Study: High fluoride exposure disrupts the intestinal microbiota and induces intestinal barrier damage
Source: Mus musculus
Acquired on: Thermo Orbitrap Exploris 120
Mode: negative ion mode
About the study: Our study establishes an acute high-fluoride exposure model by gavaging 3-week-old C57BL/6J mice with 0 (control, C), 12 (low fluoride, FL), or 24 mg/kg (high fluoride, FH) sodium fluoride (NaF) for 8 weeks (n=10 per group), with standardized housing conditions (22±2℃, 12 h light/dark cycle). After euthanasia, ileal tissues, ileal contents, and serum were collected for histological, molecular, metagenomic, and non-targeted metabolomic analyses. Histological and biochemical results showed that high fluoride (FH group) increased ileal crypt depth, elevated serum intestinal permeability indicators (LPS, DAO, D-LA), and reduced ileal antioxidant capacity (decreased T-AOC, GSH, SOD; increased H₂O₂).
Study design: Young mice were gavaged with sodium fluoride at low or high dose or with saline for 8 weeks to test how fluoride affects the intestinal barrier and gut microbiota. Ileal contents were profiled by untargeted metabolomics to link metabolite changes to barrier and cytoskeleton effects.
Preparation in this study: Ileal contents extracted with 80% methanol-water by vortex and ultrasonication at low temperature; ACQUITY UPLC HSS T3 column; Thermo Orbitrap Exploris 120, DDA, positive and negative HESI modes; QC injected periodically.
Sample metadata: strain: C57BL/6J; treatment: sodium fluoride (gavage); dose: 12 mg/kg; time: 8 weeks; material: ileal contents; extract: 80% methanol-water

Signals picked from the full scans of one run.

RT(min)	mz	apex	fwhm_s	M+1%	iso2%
5.63	361.2378	5.4e5	9	-	-
5.63	441.1692	3.4e5	3	29	-
5.63	577.3732	1.2e6	3	35	-
5.63	565.3373	1.2e6	3	-	-
5.63	100.9372	3.4e5	8	-	-
5.63	589.3374	5.9e5	3	45	-
5.63	483.3216	5.7e5	2	33	-
5.64	359.2218	2.2e6	3	27	-
5.64	91.0035	2.6e6	6	-	-
5.64	414.3038	4.9e5	6	26	-
5.64	606.5093	4.3e5	44	-	-
5.65	101.9335	2.9e6	3	-	-
5.65	447.3107	9.7e5	3	26	-
5.65	493.3162	7.9e5	3	37	-
5.65	463.2246	7.2e5	32	-	-
5.65	552.2026	1.0e6	3	29	10
5.65	520.3765	7.8e5	22	-	-
5.65	561.3271	5.5e5	2	-	-
5.65	163.8970	3.7e5	31	-	-
5.66	396.3111	5.0e5	2	27	-
5.66	129.9361	3.7e5	13	-	-
5.66	173.9258	7.3e5	12	-	-
5.67	543.2589	1.6e6	2	29	7
5.67	553.3373	1.1e6	2	31	9
5.67	675.2830	7.8e5	2	43	-
5.68	581.3322	1.4e6	2	35	10
5.68	623.3417	3.5e5	3	33	-
5.68	612.2601	2.7e6	3	39	13
5.68	530.3010	1.4e6	3	32	34
5.68	601.3373	6.3e5	3	39	-
5.68	608.3172	5.0e5	3	33	-
5.69	790.5584	1.4e6	2	47	13
5.69	414.1261	1.1e6	2	25	27
5.69	640.2553	9.6e5	3	-	-
5.69	405.2273	5.3e5	4	23	-
5.70	395.1521	2.1e6	2	27	10
5.70	331.2037	1.0e6	2	21	28
5.70	363.2142	6.7e5	2	27	-
5.70	478.2921	5.9e5	3	-	-
5.70	458.0658	4.9e5	2	-	-
5.70	591.4622	4.3e5	2	39	-
5.70	239.0669	4.1e5	3	-	-
5.70	488.2467	2.6e6	3	34	-
5.70	364.2481	1.3e6	2	30	-
5.70	588.1722	5.8e5	2	50	-
5.70	443.1555	4.9e5	4	-	-
5.70	456.0685	4.9e5	3	-	-
5.70	378.1494	4.5e5	3	39	-
5.71	98.9389	1.5e6	3	-	-
5.71	427.2846	4.7e5	3	30	-
5.71	332.2223	4.5e5	3	20	-
5.71	91.0035	2.3e6	1	-	-
5.71	388.2514	7.7e5	19	35	-
5.72	442.2955	1.4e6	3	30	-
5.72	355.2593	1.3e6	2	26	-
5.72	603.3531	6.4e5	3	35	-
5.72	631.3479	1.6e6	3	38	10
5.72	566.3449	7.2e5	3	-	-
5.73	408.3110	5.6e5	3	27	-
5.73	257.8186	3.8e5	8	-	-
5.74	426.1626	1.9e6	5	29	34
5.74	472.0989	3.9e5	4	27	-
5.74	437.1939	3.4e5	5	-	-
5.74	91.0035	2.3e6	12	-	-
5.75	455.2907	9.1e5	2	31	-
5.75	256.8458	4.2e5	44	-	-
5.75	455.1946	3.6e5	3	-	-
5.75	468.1053	1.2e6	6	-	-
5.75	470.1020	1.2e6	6	-	-
5.75	190.9280	9.9e5	25	-	-
5.76	112.9854	1.4e6	8	-	-
5.76	373.0442	6.4e5	2	27	22
5.76	255.8217	4.2e5	6	-	-
5.76	408.1910	9.7e5	7	-	-
5.76	436.1914	8.6e5	6	-	-
5.76	429.2998	6.9e5	2	24	-
5.76	146.9383	4.6e5	21	-	-
5.76	339.2531	4.2e5	2	-	-
5.76	290.8531	3.8e5	18	-	-
5.76	419.0497	3.4e5	2	-	-
5.77	577.3010	2.1e6	3	30	9
5.77	475.3055	1.6e6	2	34	-
5.77	321.2431	3.9e5	2	-	-
5.77	443.2672	5.0e5	2	31	30
5.78	507.2160	1.5e6	3	38	14
5.78	617.3682	5.3e5	2	36	-
5.78	314.1391	4.1e5	2	-	-
5.78	478.2927	1.7e6	3	27	24
5.78	625.3429	1.4e6	3	33	8
5.78	341.2114	1.3e6	2	25	-
5.78	355.2268	6.9e5	2	22	-
5.79	544.2363	2.6e6	2	36	13
5.79	431.2907	2.3e6	2	26	8
5.79	441.2741	8.1e5	3	33	-
5.79	531.2161	4.2e5	2	41	-
5.79	498.3538	3.4e5	2	-	-
5.79	277.7696	1.0e6	10	13	105
5.79	205.8393	8.7e5	6	-	-
5.79	207.8364	8.5e5	6	-	-
5.79	271.2273	5.8e5	3	-	-
5.79	241.7930	3.8e5	8	-	-
5.79	497.2905	3.7e5	40	-	-
5.80	410.3267	2.4e6	2	23	-
5.80	380.1651	2.2e6	3	26	-
5.80	233.1542	2.1e6	3	14	-
5.80	497.0929	2.0e6	2	43	13
5.80	395.1732	1.0e6	2	20	-
5.80	697.4186	7.0e5	2	36	41
5.80	443.1727	5.5e5	3	-	-
5.80	243.1960	5.3e5	2	-	-
5.80	438.1708	5.2e5	3	30	-
5.80	447.1679	5.0e5	3	-	-
5.80	454.0529	3.6e5	3	-	-
5.80	667.4933	3.5e5	9	-	-
5.80	365.2300	2.4e6	3	23	-
5.80	98.9390	2.1e6	8	-	-
5.80	422.1074	1.6e6	3	29	64
5.80	462.0779	9.2e5	3	29	-
5.80	510.2519	7.2e5	2	43	-
5.80	617.4756	5.6e5	2	48	-
5.80	379.2035	4.0e5	3	-	-
5.80	493.2002	1.8e6	2	32	8
5.80	196.8109	3.5e5	26	-	-
5.81	436.2824	1.3e6	3	27	-
5.81	445.1733	1.0e6	3	-	-
5.81	818.5897	8.1e5	2	54	-
5.81	315.1960	3.5e5	2	-	-
5.81	566.3454	2.7e6	3	-	-
5.81	378.2639	1.1e6	2	28	-
5.81	438.2986	5.4e5	3	31	-
5.81	529.3004	4.1e5	2	38	-
5.81	517.2009	3.5e5	3	38	-
5.82	153.8682	2.3e6	42	-	-
5.82	417.2748	2.0e6	2	26	-
5.82	155.8653	1.5e6	23	-	-
5.82	402.2640	7.0e5	2	27	-
5.82	577.3733	4.5e5	3	38	-
5.82	638.2752	4.5e5	3	-	-
5.83	426.2674	2.9e6	2	31	-
5.83	319.2272	2.9e6	6	-	-
5.83	317.2115	9.4e5	2	18	-
5.83	526.1928	6.0e5	2	48	-
5.83	579.3899	3.8e5	3	38	-
5.83	591.3532	9.4e5	3	36	-
5.83	313.2378	6.6e5	3	-	-
5.83	450.2676	6.3e5	2	-	-
5.83	540.2049	3.8e5	3	-	-
5.84	464.2791	9.5e5	2	-	-
5.84	561.3272	6.1e5	3	23	-
5.84	537.3264	5.7e5	3	-	-
5.84	373.0442	6.5e5	2	30	24
5.84	573.4516	5.6e5	12	-	-
5.85	329.1881	3.4e5	2	-	-
5.85	412.1104	3.4e5	6	24	34
5.86	526.3505	4.4e5	4	23	-
5.86	345.2426	8.1e5	4	21	-
5.86	457.2104	7.0e5	2	29	-
5.86	369.1728	4.5e5	7	27	-
5.86	290.8531	4.5e5	8	-	-
5.87	567.3525	2.0e6	3	50	14
5.87	321.2429	7.8e5	4	19	-
5.87	367.3208	6.7e5	10	-	-
5.88	358.2379	1.1e6	2	27	-
5.88	297.7326	5.3e5	9	-	-
5.88	593.3684	4.5e5	3	46	-
5.88	434.1633	3.6e5	2	-	-
5.88	334.2380	2.8e6	2	22	-
5.88	320.2305	6.4e5	5	-	-
5.88	607.3479	5.7e5	3	30	-
5.88	453.2846	1.6e6	2	35	-
5.89	408.2745	8.0e5	2	22	-
5.89	356.2352	4.7e5	2	24	-
5.89	366.2640	6.2e5	2	24	-
5.89	295.7357	4.3e5	9	-	-
5.89	384.1471	3.4e5	2	27	-
5.91	316.7783	6.9e5	20	-	-
5.91	687.5193	6.0e5	5	44	20
5.91	565.2065	5.3e5	2	58	-
5.91	651.3580	4.6e5	3	37	-
5.91	414.2641	1.3e6	2	31	-
5.91	446.2903	3.6e5	2	-	-
5.92	505.3002	7.2e5	3	32	-
5.93	314.1392	8.7e5	3	23	-
5.93	565.3374	6.2e5	3	-	-
5.93	173.9258	5.9e5	9	-	-
5.93	605.4051	5.0e5	7	39	-
5.93	577.3737	2.2e6	3	-	-
5.93	100.9361	6.7e5	1	-	-
5.93	129.9361	3.8e5	8	-	-
5.94	91.0035	1.9e6	30	-	-
5.94	433.3066	4.6e5	2	25	-
5.94	479.3372	5.4e5	3	43	-
5.94	433.3311	4.7e5	2	28	-
5.95	485.2822	1.8e6	25	-	-
5.95	554.3453	8.2e5	4	-	-
5.95	383.2907	3.8e5	3	-	-
5.95	416.2798	6.0e5	3	-	-
5.96	390.2640	2.8e6	3	27	4
5.96	201.8017	2.3e6	28	-	-
5.96	193.8152	9.8e5	28	-	-
